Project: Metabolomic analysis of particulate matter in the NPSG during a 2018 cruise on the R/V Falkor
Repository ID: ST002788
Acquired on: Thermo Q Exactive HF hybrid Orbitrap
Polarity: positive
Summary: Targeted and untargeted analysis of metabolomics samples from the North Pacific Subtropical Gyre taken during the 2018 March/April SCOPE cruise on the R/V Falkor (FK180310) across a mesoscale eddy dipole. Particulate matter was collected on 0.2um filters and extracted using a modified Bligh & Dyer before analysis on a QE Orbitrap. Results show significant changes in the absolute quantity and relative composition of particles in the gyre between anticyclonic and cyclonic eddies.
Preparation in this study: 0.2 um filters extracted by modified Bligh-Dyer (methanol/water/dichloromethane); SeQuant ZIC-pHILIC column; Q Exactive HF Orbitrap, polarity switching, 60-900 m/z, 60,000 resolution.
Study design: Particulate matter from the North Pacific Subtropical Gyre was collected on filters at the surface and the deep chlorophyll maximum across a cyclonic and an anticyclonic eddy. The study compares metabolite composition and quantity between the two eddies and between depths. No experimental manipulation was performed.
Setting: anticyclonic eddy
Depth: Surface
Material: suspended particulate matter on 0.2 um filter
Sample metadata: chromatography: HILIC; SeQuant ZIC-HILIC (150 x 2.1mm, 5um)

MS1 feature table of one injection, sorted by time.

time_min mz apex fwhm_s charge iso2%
5.06 230.175 6.2e4 7 - -
5.06 214.108 5.7e4 12 - -
5.06 228.131 5.2e4 5 - -
5.08 140.143 5.8e4 6 - -
5.08 454.265 5.4e4 9 - -
5.09 448.290 5.8e4 14 - -
5.09 259.118 5.8e4 8 - -
5.11 164.107 5.4e4 9 - -
5.13 84.081 5.7e4 6 - -
5.13 317.159 4.9e4 10 - -
5.14 253.105 3.5e5 4 - -
5.14 95.061 3.5e5 4 - -
5.14 309.041 3.4e5 13 - -
5.14 105.043 3.3e5 4 - -
5.14 329.157 3.3e5 95 - -
5.14 313.996 3.2e5 5 - -
5.14 110.072 3.2e5 221 - -
5.14 126.066 3.1e5 4 - -
5.14 122.071 3.0e5 5 - -
5.14 167.154 3.0e5 5 - -
5.14 326.056 2.7e5 20 - -
5.14 182.118 2.6e5 5 - -
5.14 341.157 2.5e5 23 - -
5.14 295.152 2.4e5 4 - -
5.14 152.082 2.4e5 4 - -
5.14 325.162 2.4e5 4 - -
5.14 274.274 2.3e5 5 - -
5.14 255.122 2.3e5 284 - -
5.14 313.163 2.3e5 14 - -
5.14 266.223 2.3e5 4 - -
5.14 327.142 2.2e5 4 - -
5.14 123.092 2.2e5 48 - -
5.14 151.087 2.2e5 466 - -
5.14 210.160 2.2e5 87 - -
5.14 117.103 2.2e5 4 - -
5.14 244.154 2.2e5 460 - -
5.14 166.098 2.0e5 27 - -
5.14 139.086 1.9e5 5 - -
5.14 165.114 1.9e5 26 - -
5.14 116.119 1.9e5 5 - -
